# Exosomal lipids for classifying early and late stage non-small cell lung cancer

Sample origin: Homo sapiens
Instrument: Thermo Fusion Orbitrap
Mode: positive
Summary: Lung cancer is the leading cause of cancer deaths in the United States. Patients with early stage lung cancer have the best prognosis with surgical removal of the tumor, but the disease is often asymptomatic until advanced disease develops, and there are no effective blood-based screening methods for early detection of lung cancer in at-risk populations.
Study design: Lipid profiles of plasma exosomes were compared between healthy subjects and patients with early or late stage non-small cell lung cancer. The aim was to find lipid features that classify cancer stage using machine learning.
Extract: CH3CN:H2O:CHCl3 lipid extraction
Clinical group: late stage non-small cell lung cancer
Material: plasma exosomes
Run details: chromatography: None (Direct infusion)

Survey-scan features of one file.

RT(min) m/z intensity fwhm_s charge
1.05 214.253 1.9e5 43 -
1.14 813.684 2.2e6 59 -
1.14 230.175 2.1e5 65 -
1.14 363.261 1.8e5 54 -
1.23 583.470 2.9e5 134 -
1.23 580.494 2.5e5 22 -
1.23 463.801 2.5e5 183 -
1.32 529.462 2.1e6 145 1
1.32 578.514 7.2e5 134 1
1.32 473.399 3.4e5 296 -
1.32 606.546 2.3e5 27 -
1.32 236.173 1.9e5 91 -
1.32 330.300 1.9e5 91 -
1.32 221.117 1.8e5 43 -
1.32 291.195 1.7e5 38 -
1.77 1203.901 2.5e5 22 -
1.85 518.322 8.8e5 38 -
1.85 517.903 1.7e5 59 -
1.85 907.772 1.6e5 38 -
1.94 834.754 2.1e5 140 -
1.94 194.126 2.0e5 27 -
1.94 798.601 1.7e5 38 -
2.03 417.218 3.6e5 108 -
2.03 757.448 1.9e5 65 -
2.03 431.206 1.6e5 43 -
2.12 813.684 2.2e6 242 -
2.21 934.741 3.0e5 307 -
2.21 838.632 2.6e5 102 -
2.21 790.744 2.1e5 102 -
2.21 488.301 2.0e5 32 -
2.21 277.180 1.9e5 140 -
2.30 796.621 6.4e5 65 -
2.30 255.159 3.0e5 296 -
2.30 700.410 2.3e5 86 -
2.30 671.471 2.2e5 387 -
2.30 1291.202 1.9e5 48 -
2.39 518.322 1.0e6 81 -
2.39 279.159 2.3e5 333 -
2.39 768.537 2.1e5 86 -
2.39 283.190 2.0e5 65 -
2.39 717.404 2.0e5 65 -
2.39 752.623 2.0e5 32 -
2.39 473.279 1.8e5 70 -
2.39 321.315 1.7e5 59 -
2.48 770.606 3.0e5 301 -
2.48 249.185 2.5e5 285 -
2.57 905.594 2.3e5 91 -
2.57 796.739 2.3e5 376 -
2.57 996.600 2.1e5 48 -
2.57 397.201 2.0e5 22 -
2.66 504.296 2.7e5 253 -
2.66 986.926 2.2e5 86 -
2.66 613.370 2.0e5 102 -
2.66 763.595 1.9e5 91 -
2.66 293.191 1.8e5 32 -
2.84 1331.070 2.6e5 247 -
2.93 948.720 1.9e5 81 -
3.02 503.325 1.3e6 54 -
3.02 389.257 7.4e5 65 -
3.02 173.449 5.8e5 59 -
3.02 569.460 4.9e5 151 -
3.02 425.775 2.3e5 134 -
3.02 402.212 2.2e5 145 -
3.02 629.401 2.2e5 81 -
3.02 1048.773 1.9e5 108 -
3.11 877.805 3.2e6 86 -
3.11 796.621 7.4e5 65 -
3.11 161.096 2.1e5 172 -
3.11 818.723 2.0e5 43 -
3.20 332.316 2.0e5 75 -
3.20 920.770 1.9e5 38 -
3.20 706.538 1.8e5 38 -
3.29 556.367 2.0e5 59 -
3.38 464.143 2.0e5 38 -
3.38 693.484 1.9e5 59 -
3.47 1203.903 2.3e5 43 -
3.47 355.070 2.2e5 86 -
3.47 397.201 1.9e5 70 -
3.65 838.632 2.5e5 269 -
3.74 761.588 6.2e6 140 -
3.74 879.819 3.8e5 48 -
3.83 724.506 2.3e5 145 -
3.83 318.218 2.0e5 140 -
3.92 389.257 7.0e5 59 -
3.92 510.355 2.1e5 81 -
3.92 221.117 2.1e5 124 -
3.92 903.741 1.9e5 38 -
3.92 517.903 1.8e5 59 -
4.01 764.574 1.9e6 27 -
4.01 778.590 7.7e5 27 1
4.01 447.347 2.1e5 167 -
4.01 610.489 2.1e5 113 -
4.01 362.799 2.0e5 172 -
4.01 769.557 2.0e5 129 -
4.01 419.316 1.8e5 65 -
4.10 877.805 3.2e6 134 -
4.10 848.770 2.7e6 220 -
4.10 503.325 1.2e6 65 -
4.10 518.322 1.0e6 134 -
4.10 569.460 4.8e5 70 -
4.10 299.306 3.3e5 500 -
4.10 386.238 2.2e5 54 -
4.10 371.358 2.1e5 263 -
4.10 629.401 1.8e5 32 -
4.19 796.621 7.0e5 48 -
4.19 850.543 2.0e5 27 -
4.19 379.228 1.9e5 75 -
4.27 459.280 2.7e5 161 -
4.27 890.715 2.3e5 145 -
4.45 836.616 7.8e5 75 -
4.45 903.741 2.1e5 32 -
4.54 772.622 1.8e5 81 -
4.63 790.623 2.9e5 161 -
4.63 658.468 2.6e5 220 -
4.63 745.557 1.9e5 97 -
4.63 876.684 1.8e5 102 -
4.63 613.370 1.8e5 48 -
4.72 453.167 2.3e5 70 -
4.81 750.559 1.4e6 27 -
4.81 503.325 1.4e6 91 -
4.81 389.257 1.3e6 54 -
4.81 765.578 9.8e5 43 -
4.81 933.729 3.6e5 32 -
4.81 609.389 3.4e5 280 -
4.81 649.383 2.9e5 199 -
4.81 384.223 2.9e5 296 -
4.81 565.567 2.7e5 70 -
4.81 301.205 2.6e5 140 -
4.81 614.442 2.6e5 167 -
4.81 474.291 2.4e5 129 -
4.81 696.438 2.4e5 134 -
4.81 430.265 2.3e5 129 -
4.81 562.343 2.3e5 65 -
4.81 996.600 2.0e5 27 -
4.81 302.269 2.0e5 75 -
4.90 417.218 4.0e5 81 -
4.90 736.433 2.4e5 156 -
4.90 281.138 1.9e5 48 -
4.90 584.452 1.9e5 81 -
4.90 700.410 1.9e5 43 -
4.99 796.621 6.7e5 38 -
4.99 1195.821 2.2e5 91 -
4.99 766.531 2.1e5 32 -
5.08 344.207 2.0e5 280 -
5.08 431.207 1.9e5 59 -
5.08 361.241 1.8e5 38 -
5.17 389.257 6.8e5 70 -
5.17 464.143 1.8e5 81 -
5.26 293.191 1.9e5 38 -
5.44 546.356 1.8e5 32 -
5.53 790.744 1.8e5 38 -
5.62 879.819 3.2e5 32 -
5.62 824.653 2.2e5 48 -
5.62 161.096 2.1e5 81 -
5.62 860.771 1.7e5 38 -
5.62 907.772 1.7e5 70 -
5.62 194.126 1.6e5 54 -
5.71 518.322 8.7e5 22 -
5.71 779.593 3.1e5 113 -
5.71 933.729 1.7e5 27 -
5.80 394.257 2.7e5 274 -
5.80 674.672 1.9e5 134 -
5.80 419.316 1.8e5 81 -
5.98 790.623 2.1e5 48 -
5.98 766.531 2.0e5 27 -
6.07 813.684 2.1e6 32 -
6.07 879.819 3.2e5 48 -
6.07 510.355 1.7e5 65 -
6.16 504.389 2.0e5 70 -
6.16 299.314 2.0e5 97 -
6.25 484.436 1.7e5 75 -
6.25 529.414 1.6e5 43 -
6.34 417.218 4.1e5 43 -
6.34 903.741 2.0e5 48 -
6.43 761.588 6.0e6 113 1
6.43 813.620 1.0e6 118 1
6.43 498.347 3.3e5 247 -
6.43 876.684 2.3e5 274 -
6.43 629.401 2.0e5 102 -
6.52 796.621 7.0e5 70 -
6.52 569.460 4.9e5 97 -
6.52 718.575 2.2e5 258 -
6.52 397.201 2.0e5 177 -
6.52 1048.773 1.8e5 91 -
6.52 829.555 1.7e5 91 -
6.60 879.818 3.6e5 65 -
6.60 584.452 1.8e5 43 -
6.60 757.448 1.6e5 48 -
6.78 517.903 1.9e5 59 -
6.87 503.325 1.3e6 65 -
6.87 372.220 2.5e5 274 -
6.87 824.653 2.4e5 113 -
6.87 447.347 2.3e5 118 -
6.87 402.212 1.9e5 167 -
6.96 318.218 2.1e5 145 -
6.96 640.393 1.8e5 43 -
6.96 834.754 1.8e5 118 -
7.14 848.770 2.4e6 32 -
7.14 610.328 3.2e5 242 -
7.14 350.207 2.6e5 75 -
